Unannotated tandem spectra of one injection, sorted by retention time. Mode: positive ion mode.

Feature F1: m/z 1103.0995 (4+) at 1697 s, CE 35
strong (>30%): 1057.9950 1137.6228 1172.5750 1190.3242 1196.3940 1233.9213 1240.2454 1282.7494 1331.9138 1369.4495 1412.3243
medium (5-30%): 563.4194 648.4320 665.2816 666.2371 691.5035 790.1829 822.3577 823.2466 893.5365 971.2810 980.5284 981.4292 1019.9946 1076.8124 1143.7457 1166.7874 1239.4951

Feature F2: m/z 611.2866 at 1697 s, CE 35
strong (>30%): 397.2532 398.2831 448.2078 449.2346 578.1989
medium (5-30%): 195.1232 196.1789 236.1467 365.3059 366.2637 369.2089 399.2593 436.1431 437.1485 450.2310 579.2279 593.2148
weak (<5%): 174.1755 237.2115 367.2614 368.2153 435.1539 438.1355 592.2501

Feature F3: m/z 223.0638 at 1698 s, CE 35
strong (>30%): 207.0367
medium (5-30%): 209.0498

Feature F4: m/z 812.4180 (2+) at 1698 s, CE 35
strong (>30%): 737.1553
medium (5-30%): 667.0372 680.2582 680.8600 681.5015 723.4246 738.0148 789.0609 794.1712 802.7193 1165.5713 1166.5558 1223.5503
weak (<5%): 666.1744 722.7495 724.0718 728.2873 729.1354 790.0855 795.0238 995.4438 1065.5508 1066.5273 1067.5066 1164.5759 1167.5341 1222.4733 1224.5325

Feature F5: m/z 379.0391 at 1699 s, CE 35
strong (>30%): 310.0511 310.9651

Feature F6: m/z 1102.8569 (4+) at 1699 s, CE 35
strong (>30%): 666.2855 980.3760 1020.2573 1057.8381 1137.4478 1172.7861 1190.1868 1233.8835 1240.0894 1282.8794 1331.7332 1369.5497 1412.1769
medium (5-30%): 563.4098 648.3025 665.3191 822.3481 823.0448 893.4509 971.1340 981.4723 1076.8240 1143.8595 1166.6151 1172.0764 1184.2935 1190.8159 1196.3766

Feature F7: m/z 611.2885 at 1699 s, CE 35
strong (>30%): 397.2461 398.2072 448.1699 449.2111
medium (5-30%): 195.0670 196.1041 236.0546 365.2717 366.2478 368.1726 369.2098 399.2676 436.1874 437.1198 450.2809 578.3145 579.3157 593.2319
weak (<5%): 174.1267 224.1550 237.2731 337.1505 338.2095 349.2719 435.4117 577.6741 592.3334

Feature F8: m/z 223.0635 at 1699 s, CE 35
strong (>30%): 207.0381
medium (5-30%): 208.9595

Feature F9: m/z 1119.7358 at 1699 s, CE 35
strong (>30%): 634.5645 844.8112 897.1274 971.9601 980.6113 996.4886
medium (5-30%): 518.4448 639.2651 889.2428 1106.9329

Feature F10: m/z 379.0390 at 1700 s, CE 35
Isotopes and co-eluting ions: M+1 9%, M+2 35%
strong (>30%): 309.9842 310.9984

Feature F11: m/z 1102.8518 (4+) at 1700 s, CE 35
strong (>30%): 1057.9365 1137.6050 1172.7618 1190.4517 1233.9615 1240.2120 1282.9224 1331.8799 1369.5586 1412.4036
medium (5-30%): 665.3809 666.3329 691.4678 822.3711 823.3143 893.5562 916.2847 971.4171 980.4059 981.7393 1020.2012 1076.7241 1077.3950 1138.3280 1143.7146 1166.8800 1196.5400 1234.6455

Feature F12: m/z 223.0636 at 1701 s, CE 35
strong (>30%): 207.0192
medium (5-30%): 209.0104

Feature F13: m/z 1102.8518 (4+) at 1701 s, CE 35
strong (>30%): 665.2927 666.2953 980.6558 1044.4473 1057.4432 1084.4397 1137.3604 1172.5652 1190.1932 1233.6550 1239.7559 1282.6348 1331.5083 1369.3173 1411.8927
medium (5-30%): 486.2777 647.3043 648.3283 822.4003 882.9727 892.3265 893.3656 1020.1799 1058.0593 1076.6431 1143.3464 1166.6025 1234.3265

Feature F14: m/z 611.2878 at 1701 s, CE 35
strong (>30%): 397.2862 398.2455 448.2467 449.2388
medium (5-30%): 195.0629 196.1886 236.1477 365.1869 366.2045 368.2048 369.2814 399.2794 436.2039 437.2310 450.3074 578.2076 579.2436 593.2734
weak (<5%): 174.0725 224.0999 237.1985 367.1534 370.3207 381.2429 414.2877 435.1802 438.2650 592.2949

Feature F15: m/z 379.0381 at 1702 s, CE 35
strong (>30%): 309.9823 310.9744

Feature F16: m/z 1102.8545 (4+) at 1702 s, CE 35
strong (>30%): 648.3373 665.2808 666.3229 1044.4681 1057.7379 1076.7344 1084.6385 1137.3109 1172.4775 1190.1411 1233.9578 1239.8014 1282.4634 1331.6016 1369.2817 1411.8197
medium (5-30%): 485.2092 486.2585 647.2147 822.2203 822.8353 892.4469 893.3853 971.1023 980.4950 1020.0646 1166.4497 1196.1150

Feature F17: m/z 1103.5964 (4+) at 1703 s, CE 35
strong (>30%): 1058.2855 1077.1887 1137.9448 1172.9727 1190.6089 1234.3827 1240.3558 1283.3000 1332.1469 1370.0424 1412.7919
medium (5-30%): 666.2776 822.7627 823.7015 893.4878 971.3600 980.5140 981.4895 1020.2949 1057.6686 1144.2144 1166.9177 1173.7836 1184.5762 1196.5952 1235.3560 1282.5846 1369.3931

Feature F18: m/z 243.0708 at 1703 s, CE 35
strong (>30%): 202.0238 225.1277
medium (5-30%): 82.9532 99.0722 102.0894 149.1861 155.1581 171.8883 184.9501 204.9762 211.1203 215.0559 219.8817 225.7907 228.2587 234.7298
weak (<5%): 98.0087 135.0608 143.9759 156.0887 168.0290 170.8332 198.9294 200.9732 209.2678 221.0205 223.1115 224.0543

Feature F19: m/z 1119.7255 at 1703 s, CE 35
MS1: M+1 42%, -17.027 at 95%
strong (>30%): 948.3453 956.9243 1101.0166
medium (5-30%): 359.0386 561.3433 639.1515 693.3050 709.4260 781.3821 796.3251 822.2860 842.2449 852.3594 867.6965 926.4106 962.8181 973.5192 990.8896 996.0232 1093.3220 1104.5992
weak (<5%): 853.5431 1029.4083 1102.6230

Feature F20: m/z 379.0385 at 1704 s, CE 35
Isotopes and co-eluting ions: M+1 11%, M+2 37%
strong (>30%): 309.9778 310.9622

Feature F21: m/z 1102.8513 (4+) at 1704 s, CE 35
strong (>30%): 1058.2502 1173.2201 1240.5391 1283.3530 1332.5056 1369.9250 1412.9181
medium (5-30%): 691.5452 822.6056 823.5518 893.6394 971.5148 980.5195 981.5170 1020.4937 1077.2793 1137.6285 1138.3422 1143.8713 1167.1665 1190.2010 1190.9296 1197.0228 1233.9027 1234.8481 1239.7922 1331.8643 1412.2831

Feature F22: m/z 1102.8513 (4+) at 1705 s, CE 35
strong (>30%): 665.2503 666.2527 1020.0902 1044.5278 1076.6625 1084.6934 1137.3638 1172.3948 1282.4807 1331.5577 1369.1044 1412.0055
medium (5-30%): 485.4567 486.3899 647.3278 648.4272 892.3949 893.3693 970.9945 980.4137 1057.7917 1143.3639 1184.4424 1190.1041 1196.2415 1233.5828 1234.2450 1239.7632

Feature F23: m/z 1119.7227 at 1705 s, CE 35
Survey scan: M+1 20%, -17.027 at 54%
strong (>30%): 484.7523 503.1497 616.9747 763.3588 1013.6843 1017.5038 1056.3953 1086.1957 1099.1730 1111.0955
medium (5-30%): 493.3557 907.2119 1029.3750

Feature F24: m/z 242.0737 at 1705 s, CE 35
strong (>30%): 201.0865 203.9982 206.0439 224.2776
medium (5-30%): 102.1041 125.9649 157.1996 169.0569 176.1767 177.1539 184.1769 186.1477 191.0813 196.0865 198.1382 199.1682 201.9219 208.1316 211.0542 219.1007 220.8761 223.2221
weak (<5%): 124.1522 129.0481 135.1030 148.0316 168.0018 213.1360

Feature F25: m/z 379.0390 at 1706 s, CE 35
strong (>30%): 309.9731 310.9548

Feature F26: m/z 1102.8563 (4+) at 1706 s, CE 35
strong (>30%): 665.3324 666.2941 822.5640 980.4558 1019.9968 1057.6063 1076.9486 1137.5031 1172.5105 1190.4138 1233.9033 1239.9385 1282.6095 1331.6951 1369.4064 1412.1217
medium (5-30%): 648.3997 789.8958 893.4125 971.1174 1020.6770 1044.5117 1058.2515 1084.8401 1166.7034 1184.4889 1196.2219 1234.7478

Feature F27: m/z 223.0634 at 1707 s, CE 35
strong (>30%): 207.0227
medium (5-30%): 208.9901

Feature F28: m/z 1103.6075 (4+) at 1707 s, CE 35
strong (>30%): 1058.1461 1137.6843 1173.0884 1190.3821 1240.5264 1283.0426 1332.0500 1369.8499 1412.4398
medium (5-30%): 666.3687 691.4189 822.5359 823.3192 893.4570 980.5122 981.5076 1020.2986 1076.7954 1077.4370 1143.8005 1166.7109 1172.4688 1191.0350 1196.3174 1233.9667 1234.6666 1239.8052 1369.2128

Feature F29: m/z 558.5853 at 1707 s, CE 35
strong (>30%): 462.2834 471.8657
medium (5-30%): 456.4873 462.9454 465.7916 471.1219 503.4143 509.5989 546.6777 547.3821
weak (<5%): 415.9201 497.9918 537.6168 541.1536 542.7232 543.6644

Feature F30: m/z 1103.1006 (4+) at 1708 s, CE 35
strong (>30%): 665.2812 666.3805 980.5281 1057.7871 1076.8954 1137.6456 1172.7173 1190.2295 1234.1765 1239.9043 1282.7567 1331.8137 1369.3937 1412.2192
medium (5-30%): 563.3262 648.4303 691.4648 822.6807 893.4313 971.0251 981.5710 1020.0717 1044.4829 1084.6240 1166.6652 1196.1221 1219.8333 1233.4858

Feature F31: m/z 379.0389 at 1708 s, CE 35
strong (>30%): 309.9709 310.9446

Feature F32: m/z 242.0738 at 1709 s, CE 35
strong (>30%): 121.0271 157.1039 166.0297 188.1023 204.0386 205.9270 224.1964
medium (5-30%): 88.1101 97.0955 116.0990 130.0284 141.1320 144.0024 169.1501 170.0895 172.1716 175.8846 180.0246 185.0758 185.7816 196.0540 197.1862 198.0166 210.0978 227.1136 227.9662 232.9059 235.2265

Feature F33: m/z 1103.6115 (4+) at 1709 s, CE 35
strong (>30%): 980.4188 1020.2581 1058.1670 1137.7300 1172.8322 1190.5049 1240.3538 1282.6412 1283.2656 1332.0220 1369.8197 1412.2574
medium (5-30%): 666.3954 691.4083 822.7351 823.5044 893.4774 971.1993 981.5143 995.8456 1077.2258 1166.7495 1196.6222 1234.0250 1234.8666 1239.7170 1369.2142 1412.9022

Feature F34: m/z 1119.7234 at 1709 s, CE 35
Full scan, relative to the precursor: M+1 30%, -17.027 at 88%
strong (>30%): 502.1773 556.0962 1091.5131 1097.4691 1100.6044 1103.7566
medium (5-30%): 585.1219 614.1362 943.6176 972.8755 977.6229 996.3514 1044.5811 1096.3936
weak (<5%): 630.0903

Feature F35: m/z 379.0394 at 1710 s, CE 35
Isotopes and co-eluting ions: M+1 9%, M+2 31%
strong (>30%): 309.9925 310.9596

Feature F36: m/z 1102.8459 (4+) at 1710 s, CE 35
strong (>30%): 980.4125 1057.9745 1076.8650 1137.6460 1172.7052 1190.4086 1234.0405 1240.1816 1282.5510 1283.2296 1331.9413 1369.5862 1412.2969
medium (5-30%): 563.2905 665.2147 666.2485 691.4736 822.5345 823.3738 893.5247 971.1906 981.4199 1020.2395 1084.6434 1143.5068 1166.5873 1196.4341 1234.8278

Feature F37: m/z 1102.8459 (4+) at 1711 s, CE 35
strong (>30%): 665.3097 666.3463 1044.4133 1057.6438 1084.6486 1137.3928 1190.0098 1239.7452 1282.6191 1331.5272 1369.1854 1411.9757
medium (5-30%): 485.2365 486.2534 608.3135 647.4482 648.4720 822.5859 893.4484 971.4357 980.6150 1019.9811 1076.5967 1143.4963 1172.5166 1196.1821 1233.6071 1234.2764

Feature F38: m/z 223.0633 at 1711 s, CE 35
strong (>30%): 207.0590
medium (5-30%): 209.0952

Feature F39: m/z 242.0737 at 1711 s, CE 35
strong (>30%): 170.0038 196.0983 201.0944 204.0871 206.1081 214.0758 224.1429 234.1530
medium (5-30%): 79.0546 121.0293 136.0785 147.1152 153.0536 158.2012 166.9603 167.9046 169.1430 176.0499 177.1394 178.1088 195.2171 198.1306 199.1749 202.9756 205.0435 211.9930 221.8707 230.1156

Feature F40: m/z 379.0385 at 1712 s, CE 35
strong (>30%): 309.9583 310.9582

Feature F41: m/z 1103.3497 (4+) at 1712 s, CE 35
strong (>30%): 980.4883 1020.2867 1057.8721 1137.6965 1172.9054 1190.7596 1234.0134 1240.1426 1282.7974 1331.7764 1369.6808 1412.3527
medium (5-30%): 665.2698 666.3124 822.5913 823.5160 893.4204 971.1107 981.5195 1076.9711 1084.5552 1144.0266 1167.0182 1190.1138 1196.4365 1283.4426 1332.5933 1369.0557

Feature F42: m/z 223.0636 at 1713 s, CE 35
strong (>30%): 207.0430
medium (5-30%): 209.0073

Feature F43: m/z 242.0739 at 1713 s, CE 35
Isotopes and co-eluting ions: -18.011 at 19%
strong (>30%): 201.0444
medium (5-30%): 127.9119 150.9527 157.0949 163.1807 166.0468 185.1335 197.1796 198.0269 203.9678 206.0921 218.0053 218.9675 228.2574 229.9647
weak (<5%): 82.9294 94.9858 125.9861 141.1168 161.0418 173.1118 181.1284 201.8723 212.0285 212.9305

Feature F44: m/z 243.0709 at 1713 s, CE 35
strong (>30%): 201.9589 225.0292 234.9464
medium (5-30%): 76.9467 88.1029 143.1567 156.9592 169.0714 172.1053 173.1121 187.0330 191.0666 197.1497 199.1166 201.1445 210.9969 212.9868 221.0296 226.1110 228.2222
weak (<5%): 117.1407 130.1495 147.0323 185.0404 195.0688 206.9194 221.9880 227.2376

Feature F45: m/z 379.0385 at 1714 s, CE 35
strong (>30%): 309.9998 310.9861

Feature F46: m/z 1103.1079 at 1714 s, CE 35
strong (>30%): 665.4568 666.3548 980.4658 1020.0011 1057.8448 1076.7670 1084.6536
medium (5-30%): 485.4039 486.2898 563.3778 647.2875 648.2546 691.4209 790.2248 822.4240 823.2361 876.4497 892.3333 893.4650 922.2804 962.4037 963.2721 971.0178 981.6787 995.1243 1044.4598 1048.6396 1077.4359

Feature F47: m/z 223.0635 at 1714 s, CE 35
strong (>30%): 207.0356
medium (5-30%): 209.0322

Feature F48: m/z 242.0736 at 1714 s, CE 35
strong (>30%): 200.8813 224.1087
medium (5-30%): 99.9637 116.0278 124.1627 150.1240 164.2137 168.1079 171.1371 204.0750 206.1647 207.1021 207.9481 213.1617 213.8062 218.9307 220.7999 228.8471 233.0647
weak (<5%): 111.9995 140.1784 168.9229 175.9546 177.0903 204.9433 211.8262 225.0834 238.1711

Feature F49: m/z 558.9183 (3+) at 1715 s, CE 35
strong (>30%): 462.4016 471.7589
medium (5-30%): 456.3939 465.6917 503.3856 509.0568 537.4192 546.4968 547.2604
weak (<5%): 457.2188 466.4384 497.5776 509.6617 543.8351 583.2940 680.4175 693.2472 698.0618 706.9660

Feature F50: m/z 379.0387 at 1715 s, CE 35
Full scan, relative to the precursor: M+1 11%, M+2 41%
strong (>30%): 310.1235 311.0107

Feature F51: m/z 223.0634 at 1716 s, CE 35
strong (>30%): 207.0680
medium (5-30%): 209.0295

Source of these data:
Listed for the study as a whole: Allium tuberosum, Allium fistulosum x Allium tuberosum, Allium fistulosum, blank sample
Instrument: LTQ-FT (Thermo Fisher Scientific)
Run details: cultivar: Nissatonegi; tissue: leaf; organism: Allium fistulosum
Project: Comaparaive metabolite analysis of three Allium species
